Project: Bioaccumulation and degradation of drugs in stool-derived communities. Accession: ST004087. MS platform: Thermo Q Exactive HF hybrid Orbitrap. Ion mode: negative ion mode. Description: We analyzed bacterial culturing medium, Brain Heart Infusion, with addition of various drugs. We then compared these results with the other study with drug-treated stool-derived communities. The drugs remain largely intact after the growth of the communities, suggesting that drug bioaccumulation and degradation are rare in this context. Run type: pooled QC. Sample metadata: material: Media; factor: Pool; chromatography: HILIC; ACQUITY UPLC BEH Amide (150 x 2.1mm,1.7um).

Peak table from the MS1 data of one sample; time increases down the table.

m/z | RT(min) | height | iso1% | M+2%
260.1366 | 3.03 | 5.6e5 | - | -
395.2414 | 3.03 | 3.7e5 | 29 | -
191.0113 | 3.03 | 3.3e5 | - | -
589.2801 | 3.03 | 2.8e5 | 58 | -
333.1784 | 3.03 | 1.5e5 | - | -
260.1253 | 3.04 | 1.5e6 | 10 | -
259.1412 | 3.04 | 7.8e5 | 10 | -
333.0595 | 3.04 | 7.3e5 | 11 | -
190.9684 | 3.04 | 5.0e5 | - | -
288.1316 | 3.04 | 4.4e5 | - | -
184.0012 | 3.04 | 2.4e5 | - | -
287.1477 | 3.04 | 2.1e5 | - | -
319.0371 | 3.04 | 1.7e5 | - | -
402.1995 | 3.05 | 8.0e5 | 18 | -
621.2012 | 3.05 | 5.6e5 | 29 | -
515.3201 | 3.05 | 4.0e5 | 27 | -
87.0076 | 3.05 | 3.5e5 | - | -
361.1732 | 3.05 | 3.2e5 | - | -
389.1679 | 3.05 | 3.2e5 | 17 | -
360.1891 | 3.05 | 2.2e5 | - | -
405.1271 | 3.05 | 1.5e5 | - | -
352.1076 | 3.05 | 1.5e5 | - | -
85.0284 | 3.05 | 1.3e5 | - | -
307.1512 | 3.05 | 1.4e6 | 14 | -
191.0695 | 3.05 | 5.8e5 | - | -
549.1809 | 3.05 | 5.4e5 | 23 | -
606.0749 | 3.05 | 2.4e5 | - | -
564.1801 | 3.05 | 2.2e5 | 20 | -
578.6891 | 3.06 | 5.0e5 | 43 | -
347.1574 | 3.06 | 4.8e5 | 14 | -
324.0372 | 3.06 | 3.5e5 | 21 | -
388.1841 | 3.06 | 2.7e5 | - | -
492.1584 | 3.06 | 2.2e5 | - | -
375.1521 | 3.06 | 2.0e5 | 18 | -
338.0665 | 3.06 | 1.8e5 | - | -
458.0775 | 3.06 | 1.7e5 | 33 | -
113.9357 | 3.07 | 6.0e5 | - | -
344.0403 | 3.07 | 3.2e5 | 25 | -
195.8593 | 3.07 | 2.3e5 | - | -
291.7940 | 3.07 | 1.6e5 | - | -
79.9563 | 3.07 | 1.5e5 | - | -
405.1179 | 3.07 | 1.3e5 | - | -
96.9762 | 3.08 | 1.1e6 | - | -
116.0708 | 3.08 | 1.1e6 | - | -
196.9228 | 3.08 | 9.3e5 | - | -
158.9779 | 3.08 | 9.1e5 | 13 | 14
210.9043 | 3.08 | 6.6e5 | - | -
282.1573 | 3.08 | 5.2e5 | 11 | -
191.0233 | 3.08 | 4.8e5 | - | -
97.9586 | 3.08 | 3.8e5 | - | -
98.9634 | 3.08 | 3.8e5 | - | -
288.9872 | 3.08 | 3.4e5 | - | -
191.0295 | 3.08 | 3.2e5 | - | -
196.9311 | 3.08 | 1.5e5 | - | -
195.9263 | 3.08 | 1.5e5 | - | -
96.9418 | 3.09 | 9.6e5 | - | -
356.9899 | 3.09 | 3.0e5 | - | -
196.8848 | 3.09 | 3.0e5 | - | -
96.9556 | 3.09 | 2.7e5 | - | -
216.9092 | 3.09 | 2.6e5 | - | -
174.9369 | 3.09 | 1.3e5 | - | -
259.0225 | 3.09 | 4.8e5 | - | -
421.0755 | 3.09 | 3.4e5 | 13 | -
350.1029 | 3.10 | 4.6e5 | 16 | -
301.1995 | 3.10 | 3.1e5 | - | -
618.6726 | 3.10 | 1.8e5 | 27 | -
128.0345 | 3.11 | 1.4e6 | - | -
273.1934 | 3.11 | 3.7e5 | 13 | -
133.0134 | 3.12 | 5.5e5 | - | -
457.5385 | 3.12 | 1.9e5 | - | -
477.5410 | 3.12 | 2.1e5 | 46 | -
530.2946 | 3.12 | 1.6e5 | 32 | -
457.0467 | 3.13 | 1.3e5 | - | -
477.0498 | 3.14 | 3.5e5 | 12 | -
87.0077 | 3.15 | 3.1e5 | - | -
497.0527 | 3.15 | 2.0e5 | 32 | -
96.9687 | 3.16 | 1.5e6 | - | -
146.9379 | 3.16 | 7.4e5 | - | -
68.9948 | 3.16 | 6.7e5 | - | -
89.0235 | 3.16 | 5.1e5 | - | -
191.0664 | 3.17 | 6.2e5 | - | -
116.9277 | 3.17 | 9.3e5 | - | -
96.9592 | 3.17 | 6.6e5 | - | -
111.0079 | 3.18 | 1.2e6 | - | -
88.0395 | 3.18 | 2.8e5 | 6 | -
191.0697 | 3.19 | 5.2e5 | 7 | -
104.0345 | 3.19 | 2.7e5 | - | -
75.0078 | 3.20 | 1.6e5 | - | -
112.9625 | 3.20 | 1.4e5 | - | -
231.9316 | 3.21 | 1.5e6 | - | -
187.9414 | 3.21 | 2.9e5 | - | -
232.9310 | 3.21 | 1.6e5 | - | -
117.9278 | 3.22 | 1.3e5 | - | -
68.9948 | 3.25 | 8.0e5 | - | -
116.9277 | 3.25 | 1.1e6 | - | -
235.9260 | 3.25 | 1.4e5 | - | -
116.0711 | 3.26 | 8.7e5 | - | -
96.9687 | 3.27 | 1.4e6 | - | -
116.9277 | 3.27 | 1.2e6 | - | -
128.0345 | 3.28 | 1.4e6 | - | -
174.9556 | 3.28 | 1.5e6 | 4 | 2
96.9687 | 3.29 | 1.5e6 | - | -
320.8865 | 3.29 | 1.4e5 | - | -
242.9435 | 3.29 | 1.3e5 | - | -
111.0079 | 3.30 | 5.1e5 | - | -
115.9199 | 3.30 | 3.0e5 | - | -
116.9277 | 3.30 | 1.2e6 | - | -
128.0345 | 3.32 | 1.4e6 | - | -
118.0501 | 3.32 | 4.5e5 | - | -
190.9694 | 3.32 | 2.5e5 | - | -
191.0653 | 3.32 | 2.1e5 | - | -
128.0345 | 3.34 | 1.3e6 | - | -
115.9199 | 3.35 | 3.4e5 | - | -
154.9735 | 3.36 | 1.3e5 | - | -
180.9728 | 3.37 | 3.7e5 | - | -
289.9369 | 3.37 | 2.6e5 | - | -
116.0710 | 3.38 | 8.9e5 | - | -
118.0501 | 3.38 | 4.4e5 | - | -
96.9688 | 3.38 | 1.3e6 | - | -
61.9875 | 3.41 | 6.7e5 | - | -
111.0079 | 3.42 | 4.2e5 | - | -
226.9783 | 3.42 | 1.4e5 | - | -
68.9948 | 3.43 | 9.5e5 | - | -
115.9199 | 3.43 | 8.3e5 | - | -
118.0501 | 3.43 | 4.1e5 | - | -
129.0549 | 3.43 | 2.9e5 | - | -
89.0235 | 3.43 | 5.4e5 | - | -
273.9425 | 3.43 | 1.8e5 | - | -
190.9694 | 3.44 | 2.0e5 | - | -
96.9687 | 3.45 | 1.3e6 | - | -
75.0079 | 3.45 | 1.6e5 | - | -
191.0660 | 3.45 | 1.7e5 | - | -
128.0345 | 3.46 | 1.4e6 | - | -
100.9328 | 3.46 | 1.0e6 | - | -
128.0345 | 3.49 | 1.4e6 | - | -
100.9328 | 3.50 | 1.3e6 | - | -
96.9688 | 3.50 | 1.2e6 | - | -
144.9228 | 3.50 | 9.5e5 | 2 | 2
173.9256 | 3.50 | 5.6e5 | - | -
111.0079 | 3.51 | 2.7e5 | - | -
96.9688 | 3.52 | 1.1e6 | - | -
99.9249 | 3.53 | 3.9e5 | - | -
113.0076 | 3.53 | 1.8e5 | - | -
171.9100 | 3.53 | 4.9e5 | - | -
118.0501 | 3.55 | 4.1e5 | - | -
196.8943 | 3.55 | 3.6e5 | - | -
96.9687 | 3.55 | 1.2e6 | - | -
88.0395 | 3.56 | 2.6e5 | - | -
116.9201 | 3.56 | 2.3e5 | - | -
128.0345 | 3.57 | 1.5e6 | - | -
144.9227 | 3.57 | 1.2e6 | - | -
114.9332 | 3.57 | 1.8e5 | - | -
290.9454 | 3.57 | 1.5e5 | - | -
111.0079 | 3.58 | 2.3e5 | - | -
128.0345 | 3.59 | 1.4e6 | - | -
61.9874 | 3.60 | 8.7e5 | - | -
134.8939 | 3.60 | 6.0e5 | - | -
117.9278 | 3.60 | 4.1e5 | - | -
99.9249 | 3.63 | 3.2e5 | - | -
113.0072 | 3.63 | 1.9e5 | - | -
96.9687 | 3.64 | 1.1e6 | - | -
61.9874 | 3.64 | 8.7e5 | - | -
192.9283 | 3.64 | 1.4e5 | - | -
258.9160 | 3.66 | 1.6e5 | - | -
232.9444 | 3.66 | 1.3e5 | - | -
128.0346 | 3.67 | 1.5e6 | - | -
144.9228 | 3.67 | 9.2e5 | - | -
61.9874 | 3.67 | 8.3e5 | - | -
118.0501 | 3.67 | 4.3e5 | - | -
164.9565 | 3.68 | 3.1e5 | - | -
116.0710 | 3.69 | 9.1e5 | - | -
197.9628 | 3.69 | 5.6e5 | - | -
115.9199 | 3.69 | 1.3e6 | - | -
113.0061 | 3.71 | 1.8e5 | - | -
96.9688 | 3.71 | 1.0e6 | - | -
61.9874 | 3.71 | 8.8e5 | - | -
100.9328 | 3.72 | 1.1e6 | - | -
115.9199 | 3.73 | 1.3e6 | - | -
248.9605 | 3.73 | 2.3e5 | - | -
100.9328 | 3.74 | 1.1e6 | - | -
116.0711 | 3.74 | 1.0e6 | - | -
146.9653 | 3.74 | 7.5e5 | - | -
128.0346 | 3.74 | 1.3e6 | - | -
96.9688 | 3.76 | 9.5e5 | - | -
104.0344 | 3.76 | 1.6e5 | - | -
181.9467 | 3.76 | 1.4e5 | - | -
61.9874 | 3.76 | 9.1e5 | - | -
144.9228 | 3.77 | 7.4e5 | - | -
128.0345 | 3.78 | 1.4e6 | - | -
115.9199 | 3.78 | 1.2e6 | - | -
102.9560 | 3.78 | 1.4e5 | - | -
61.9874 | 3.78 | 9.0e5 | - | -
118.0501 | 3.78 | 4.0e5 | - | -
299.9192 | 3.78 | 1.9e5 | - | -
129.9750 | 3.78 | 1.8e5 | - | -
112.9636 | 3.78 | 1.6e5 | - | -
144.9228 | 3.79 | 8.1e5 | - | -
